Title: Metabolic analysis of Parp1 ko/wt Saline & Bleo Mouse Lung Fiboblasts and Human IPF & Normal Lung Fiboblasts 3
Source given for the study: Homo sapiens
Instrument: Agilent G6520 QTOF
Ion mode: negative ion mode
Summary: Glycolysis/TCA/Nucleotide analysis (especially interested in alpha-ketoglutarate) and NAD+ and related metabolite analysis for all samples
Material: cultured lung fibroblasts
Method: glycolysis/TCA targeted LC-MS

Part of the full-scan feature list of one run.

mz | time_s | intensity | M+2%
120.979 | 1024 | 1.2e3 | -
443.044 | 1024 | 1.2e3 | -
241.216 | 1024 | 9.6e2 | -
369.066 | 1024 | 9.6e2 | -
1005.967 | 1024 | 7.8e2 | -
144.065 | 1024 | 6.6e2 | -
129.088 | 1024 | 6.2e2 | -
157.122 | 1025 | 1.6e3 | -
959.976 | 1025 | 1.3e3 | -
130.050 | 1025 | 1.2e3 | -
373.080 | 1025 | 1.1e3 | -
239.060 | 1025 | 1.0e3 | -
562.132 | 1026 | 1.2e3 | -
230.134 | 1026 | 1.1e3 | -
272.086 | 1026 | 1.1e3 | -
145.051 | 1026 | 8.8e2 | -
334.032 | 1026 | 8.1e2 | -
121.029 | 1026 | 7.1e2 | -
409.057 | 1026 | 6.7e2 | -
487.284 | 1026 | 6.1e2 | -
132.936 | 1026 | 6.0e2 | -
243.154 | 1026 | 5.6e2 | -
121.033 | 1027 | 7.1e2 | -
171.100 | 1027 | 6.6e2 | -
116.969 | 1028 | 1.4e3 | -
230.137 | 1028 | 9.9e2 | -
177.037 | 1028 | 7.3e2 | -
210.930 | 1028 | 7.3e2 | -
273.122 | 1029 | 1.2e3 | -
663.081 | 1029 | 7.8e2 | -
355.070 | 1029 | 6.7e2 | -
201.110 | 1029 | 6.5e2 | -
581.952 | 1030 | 5.7e2 | -
983.993 | 1031 | 1.2e3 | -
193.053 | 1031 | 9.1e2 | -
130.085 | 1032 | 9.0e2 | -
73.029 | 1032 | 6.4e2 | -
208.070 | 1032 | 6.1e2 | -
440.046 | 1033 | 7.9e2 | -
325.039 | 1033 | 5.8e2 | -
275.021 | 1034 | 1.0e3 | -
115.075 | 1035 | 1.1e3 | -
1005.975 | 1035 | 7.3e2 | -
940.000 | 1035 | 6.6e2 | -
755.982 | 1036 | 9.6e2 | -
227.201 | 1036 | 8.0e2 | -
159.065 | 1036 | 7.3e2 | -
581.959 | 1036 | 6.8e2 | -
249.977 | 1036 | 6.3e2 | -
223.017 | 1036 | 6.1e2 | -
173.955 | 1037 | 6.5e2 | -
190.019 | 1038 | 1.6e3 | -
261.051 | 1038 | 1.0e3 | -
481.007 | 1038 | 6.0e2 | -
235.180 | 1038 | 5.7e2 | -
132.030 | 1039 | 1.4e3 | -
166.974 | 1039 | 1.1e3 | -
116.072 | 1039 | 7.4e2 | -
314.962 | 1040 | 1.2e3 | -
288.969 | 1040 | 1.1e3 | -
285.100 | 1040 | 1.0e3 | -
411.004 | 1040 | 1.0e3 | -
174.953 | 1040 | 8.6e2 | -
984.011 | 1041 | 1.1e3 | -
208.936 | 1041 | 9.6e2 | -
68.050 | 1041 | 8.5e2 | -
176.042 | 1041 | 7.6e2 | -
304.938 | 1041 | 7.1e2 | -
384.976 | 1042 | 1.4e3 | -
235.993 | 1042 | 1.0e3 | -
429.012 | 1042 | 7.0e2 | -
1007.995 | 1042 | 6.4e2 | -
375.028 | 1043 | 1.0e3 | -
302.941 | 1043 | 9.9e2 | -
176.045 | 1043 | 7.7e2 | -
364.936 | 1043 | 6.5e2 | -
323.002 | 1044 | 1.3e3 | -
401.020 | 1044 | 1.2e3 | -
316.980 | 1044 | 1.1e3 | -
1176.235 | 1044 | 9.6e2 | -
338.973 | 1044 | 8.6e2 | -
581.954 | 1044 | 8.2e2 | -
171.101 | 1044 | 8.0e2 | -
208.071 | 1044 | 6.0e2 | -
426.983 | 1044 | 5.8e2 | -
264.039 | 1045 | 1.6e3 | -
270.967 | 1045 | 1.5e3 | -
489.039 | 1045 | 1.3e3 | -
348.960 | 1045 | 9.7e2 | -
284.267 | 1045 | 9.5e2 | -
357.090 | 1045 | 9.3e2 | -
156.989 | 1045 | 8.6e2 | -
299.003 | 1045 | 8.5e2 | -
338.979 | 1045 | 8.4e2 | -
232.918 | 1045 | 7.4e2 | -
223.021 | 1045 | 7.1e2 | -
581.960 | 1045 | 6.9e2 | -
319.041 | 1045 | 6.7e2 | -
113.022 | 1045 | 5.7e2 | -
978.977 | 1045 | 5.7e2 | -
525.068 | 1046 | 1.4e3 | -
472.994 | 1046 | 8.1e2 | -
494.050 | 1046 | 7.9e2 | -
519.048 | 1046 | 7.4e2 | -
487.287 | 1046 | 7.2e2 | -
268.971 | 1046 | 6.4e2 | -
882.022 | 1046 | 6.2e2 | -
208.068 | 1046 | 5.9e2 | -
172.005 | 1046 | 5.8e2 | -
386.998 | 1047 | 1.1e3 | -
391.005 | 1047 | 9.1e2 | -
400.965 | 1047 | 6.8e2 | -
399.010 | 1047 | 6.6e2 | -
253.217 | 1047 | 6.4e2 | -
378.969 | 1048 | 8.9e2 | -
332.955 | 1048 | 7.5e2 | -
340.995 | 1048 | 7.4e2 | -
526.159 | 1048 | 6.9e2 | -
227.200 | 1048 | 6.7e2 | -
494.044 | 1050 | 1.2e3 | -
118.943 | 1050 | 1.1e3 | -
609.072 | 1050 | 1.0e3 | -
267.045 | 1050 | 7.1e2 | -
986.290 | 1050 | 5.7e2 | -
784.144 | 1051 | 1.4e3 | -
726.024 | 1051 | 1.3e3 | -
216.909 | 1051 | 1.2e3 | -
857.974 | 1051 | 1.1e3 | -
741.993 | 1051 | 9.7e2 | -
194.927 | 1051 | 8.8e2 | -
132.869 | 1051 | 8.7e2 | -
426.077 | 1051 | 8.7e2 | -
394.946 | 1051 | 6.8e2 | -
978.979 | 1051 | 6.5e2 | -
266.959 | 1052 | 1.1e3 | -
404.044 | 1052 | 8.6e2 | -
856.978 | 1052 | 7.8e2 | -
266.955 | 1053 | 9.1e2 | -
282.023 | 1053 | 8.7e2 | -
1080.009 | 1053 | 7.7e2 | -
685.002 | 1053 | 7.2e2 | -
728.994 | 1053 | 6.0e2 | -
305.043 | 1054 | 1.5e3 | -
535.036 | 1054 | 1.1e3 | -
523.046 | 1054 | 1.0e3 | -
684.049 | 1054 | 9.5e2 | -
145.013 | 1054 | 8.0e2 | -
404.039 | 1055 | 1.1e3 | -
236.989 | 1055 | 7.6e2 | -
763.975 | 1055 | 6.3e2 | -
288.952 | 1056 | 1.6e3 | -
701.986 | 1056 | 1.0e3 | -
444.025 | 1056 | 9.1e2 | -
192.958 | 1056 | 6.3e2 | -
666.014 | 1056 | 5.9e2 | -
288.946 | 1057 | 1.5e3 | -
338.982 | 1057 | 8.3e2 | -
211.125 | 1057 | 8.2e2 | -
134.044 | 1057 | 7.2e2 | -
503.087 | 1058 | 1.2e3 | -
282.027 | 1058 | 7.6e2 | -
420.991 | 1058 | 5.8e2 | -
702.067 | 1059 | 1.3e3 | -
324.943 | 1059 | 1.3e3 | -
299.005 | 1059 | 8.0e2 | -
129.089 | 1059 | 7.1e2 | -
522.041 | 1059 | 6.4e2 | -
455.096 | 1059 | 6.1e2 | -
328.111 | 1060 | 1.2e3 | -
246.972 | 1060 | 8.0e2 | -
487.284 | 1060 | 6.9e2 | -
307.086 | 1061 | 1.5e3 | -
981.701 | 1061 | 7.2e2 | -
145.016 | 1061 | 7.0e2 | -
424.031 | 1061 | 5.6e2 | -
305.037 | 1062 | 1.2e3 | -
193.054 | 1062 | 8.0e2 | -
603.997 | 1062 | 5.6e2 | -
404.015 | 1063 | 1.3e3 | -
227.200 | 1063 | 8.8e2 | -
205.982 | 1063 | 6.7e2 | -
419.986 | 1064 | 1.0e3 | -
299.001 | 1065 | 7.7e2 | -
344.029 | 1065 | 6.0e2 | -
136.934 | 1066 | 9.5e2 | -
171.101 | 1066 | 6.8e2 | -
1063.019 | 1066 | 6.5e2 | -
396.958 | 1066 | 5.6e2 | -
380.987 | 1067 | 9.4e2 | -
152.941 | 1067 | 5.6e2 | -
152.936 | 1068 | 8.8e2 | -
142.020 | 1068 | 5.9e2 | -
1005.970 | 1069 | 9.1e2 | -
258.922 | 1069 | 6.6e2 | -
209.934 | 1069 | 6.0e2 | -
253.217 | 1069 | 5.9e2 | -
984.003 | 1070 | 1.3e3 | -
258.920 | 1070 | 9.6e2 | -
145.014 | 1070 | 9.1e2 | -
241.217 | 1070 | 8.8e2 | -
